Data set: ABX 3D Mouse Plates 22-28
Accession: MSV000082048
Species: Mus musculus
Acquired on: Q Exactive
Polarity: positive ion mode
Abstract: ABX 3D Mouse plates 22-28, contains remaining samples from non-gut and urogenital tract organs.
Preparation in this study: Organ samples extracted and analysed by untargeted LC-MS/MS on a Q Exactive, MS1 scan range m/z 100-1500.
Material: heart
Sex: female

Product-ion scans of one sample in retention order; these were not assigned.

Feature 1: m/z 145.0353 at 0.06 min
84.960 / 13, 97.007 / 5, 104.009 / 4, 121.966 / 14, 122.019 / 100

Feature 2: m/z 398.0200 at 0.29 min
126.022 / 5, 148.004 / 100, 148.060 / 4, 184.013 / 5, 273.006 / 38, 291.016 / 61, 292.018 / 6, 398.021 / 6

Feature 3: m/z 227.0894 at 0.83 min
57.907 / 7, 67.067 / 6, 89.938 / 7, 94.875 / 8, 114.109 / 8, 180.077 / 7, 203.939 / 28, 208.945 / 14, 209.077 / 11, 227.089 / 100

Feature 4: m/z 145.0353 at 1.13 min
84.960 / 12, 97.008 / 7, 104.009 / 4, 121.966 / 9, 122.019 / 100

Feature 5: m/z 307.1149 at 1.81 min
77.945 / 6, 84.045 / 14, 132.154 / 6, 138.023 / 8, 184.884 / 8, 296.286 / 8, 307.115 / 100

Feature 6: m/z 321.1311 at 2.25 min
53.959 / 3, 70.066 / 3, 86.097 / 4, 192.963 / 4, 231.230 / 4, 321.130 / 100

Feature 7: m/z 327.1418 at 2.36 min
70.066 / 12, 72.020 / 6, 89.060 / 15, 156.077 / 15, 194.217 / 8, 295.115 / 15, 327.142 / 100

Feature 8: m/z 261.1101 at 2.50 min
74.060 / 9, 85.029 / 10, 86.097 / 12, 237.908 / 10, 261.110 / 100

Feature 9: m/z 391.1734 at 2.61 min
60.049 / 5, 60.915 / 5, 84.081 / 16, 86.096 / 12, 88.039 / 10, 120.082 / 8, 129.103 / 13, 137.855 / 6, 295.197 / 7, 344.092 / 7, 391.175 / 100

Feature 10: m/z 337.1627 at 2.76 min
102.091 / 18, 123.117 / 6, 197.791 / 5, 231.199 / 5, 250.728 / 5, 299.700 / 5, 303.317 / 5, 337.162 / 100

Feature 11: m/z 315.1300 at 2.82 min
81.070 / 3, 82.066 / 3, 94.065 / 5, 96.081 / 13, 97.065 / 5, 106.065 / 6, 108.081 / 7, 112.076 / 14, 124.076 / 14, 130.065 / 13, 132.080 / 4, 138.091 / 27, 146.060 / 13, 152.071 / 8, 158.060 / 34, 160.076 / 27, 170.081 / 76, 175.086 / 8, 176.870 / 3, 188.850 / 3, 269.129 / 6, 271.143 / 6, 297.123 / 16, 315.134 / 100

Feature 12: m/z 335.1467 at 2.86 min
52.742 / 5, 53.714 / 4, 63.198 / 5, 68.460 / 5, 79.349 / 5, 104.998 / 6, 121.587 / 5, 153.640 / 6, 335.146 / 100

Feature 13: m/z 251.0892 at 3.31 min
133.101 / 6, 203.238 / 6, 232.929 / 11, 233.116 / 10, 251.090 / 100

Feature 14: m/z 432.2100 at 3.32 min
63.927 / 5, 114.990 / 5, 123.081 / 9, 381.302 / 6, 432.208 / 100

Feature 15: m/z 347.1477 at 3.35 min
136.062 / 19, 215.990 / 5, 303.800 / 4, 306.271 / 4, 344.672 / 4, 347.146 / 100

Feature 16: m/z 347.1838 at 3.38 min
86.097 / 2, 136.062 / 9, 237.127 / 2, 283.135 / 3, 347.184 / 100

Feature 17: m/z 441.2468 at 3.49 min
69.032 / 6, 104.107 / 15, 111.132 / 6, 126.933 / 6, 184.074 / 9, 240.933 / 6, 441.247 / 100

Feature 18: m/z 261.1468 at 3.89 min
81.070 / 6, 84.960 / 11, 86.096 / 6, 119.050 / 6, 131.086 / 7, 173.131 / 8, 186.106 / 7, 261.147 / 100

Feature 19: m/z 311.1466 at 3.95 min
65.933 / 5, 66.930 / 4, 67.941 / 4, 104.107 / 6, 156.011 / 6, 156.077 / 12, 274.188 / 5, 311.147 / 100

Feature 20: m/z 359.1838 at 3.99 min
66.893 / 4, 69.070 / 4, 81.070 / 5, 107.944 / 4, 145.101 / 4, 359.184 / 100

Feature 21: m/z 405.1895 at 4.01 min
78.959 / 4, 85.029 / 5, 105.070 / 7, 107.050 / 5, 109.065 / 6, 121.065 / 7, 135.080 / 6, 155.893 / 6, 405.187 / 100

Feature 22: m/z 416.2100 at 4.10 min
91.048 / 4, 291.122 / 4, 416.213 / 100

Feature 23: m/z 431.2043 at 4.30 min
57.034 / 57, 101.060 / 73, 111.044 / 100, 129.055 / 79, 187.095 / 82, 201.838 / 75, 279.839 / 80, 353.159 / 76, 391.480 / 74

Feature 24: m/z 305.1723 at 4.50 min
67.055 / 6, 79.055 / 6, 81.070 / 7, 98.060 / 8, 105.070 / 8, 109.065 / 7, 117.837 / 6, 119.086 / 7, 131.086 / 7, 137.060 / 7, 147.117 / 10, 171.117 / 7, 184.073 / 7, 295.263 / 7, 305.173 / 100

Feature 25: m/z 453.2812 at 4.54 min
146.965 / 2, 184.074 / 3, 247.183 / 2, 323.248 / 2, 453.283 / 100

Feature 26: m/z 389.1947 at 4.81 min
55.018 / 10, 57.034 / 9, 79.054 / 10, 81.070 / 8, 82.934 / 6, 85.065 / 7, 93.070 / 8, 95.049 / 7, 107.049 / 13, 109.065 / 11, 119.085 / 14, 121.065 / 13, 129.055 / 11, 161.096 / 8, 185.096 / 8, 383.007 / 9, 389.191 / 100

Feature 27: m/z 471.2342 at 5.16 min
184.073 / 2, 229.076 / 4, 264.858 / 2, 295.929 / 2, 333.174 / 3, 347.148 / 2, 351.185 / 14, 369.195 / 7, 419.935 / 2, 471.235 / 100

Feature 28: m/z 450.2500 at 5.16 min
247.062 / 7, 299.831 / 6, 450.253 / 100

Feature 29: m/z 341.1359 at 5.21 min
60.945 / 4, 79.054 / 8, 91.054 / 5, 109.101 / 5, 131.086 / 5, 184.073 / 7, 323.201 / 5, 341.136 / 100

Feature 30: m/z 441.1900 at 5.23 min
91.915 / 8, 184.073 / 8, 245.047 / 100, 246.051 / 7, 259.062 / 24, 301.071 / 5, 349.146 / 35, 367.157 / 13

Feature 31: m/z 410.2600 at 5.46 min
53.002 / 6, 63.988 / 5, 74.005 / 6, 89.979 / 5, 169.074 / 6, 184.073 / 8, 231.100 / 7, 262.960 / 7, 280.345 / 6, 410.259 / 100

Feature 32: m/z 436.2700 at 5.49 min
71.628 / 5, 173.594 / 7, 184.074 / 32, 436.273 / 100

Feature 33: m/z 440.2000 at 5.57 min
52.045 / 15, 99.050 / 14, 168.945 / 14, 173.189 / 16, 184.073 / 62, 225.962 / 20, 440.203 / 100

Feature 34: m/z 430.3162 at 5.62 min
157.080 / 18, 184.073 / 100, 244.923 / 19, 293.212 / 80, 381.947 / 23, 391.326 / 19

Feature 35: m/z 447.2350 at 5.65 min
51.058 / 11, 52.050 / 11, 67.055 / 19, 95.883 / 16, 129.839 / 13, 159.086 / 15, 184.073 / 100, 241.069 / 34

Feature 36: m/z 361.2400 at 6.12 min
55.055 / 5, 67.055 / 10, 69.070 / 6, 71.086 / 5, 79.054 / 11, 81.070 / 13, 83.086 / 7, 91.054 / 8, 93.070 / 13, 95.086 / 9, 145.102 / 6, 179.873 / 5, 267.916 / 6, 361.236 / 100

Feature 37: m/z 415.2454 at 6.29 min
57.084 / 1, 57.947 / 1, 86.097 / 3, 158.104 / 1, 184.074 / 14, 272.189 / 1, 347.740 / 1, 415.246 / 100

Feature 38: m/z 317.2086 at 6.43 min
57.070 / 2, 67.055 / 1, 91.054 / 1, 95.086 / 2, 105.070 / 2, 112.116 / 2, 184.072 / 2, 204.219 / 1, 298.936 / 2, 317.209 / 100

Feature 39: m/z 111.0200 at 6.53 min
70.942 / 4, 77.999 / 6, 87.004 / 23, 88.004 / 100, 89.002 / 25, 97.010 / 32, 98.007 / 6

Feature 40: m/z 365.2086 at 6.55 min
56.965 / 2, 57.070 / 2, 69.070 / 2, 71.086 / 3, 86.097 / 5, 107.086 / 3, 126.021 / 3, 139.112 / 3, 191.143 / 5, 333.746 / 3, 365.208 / 100
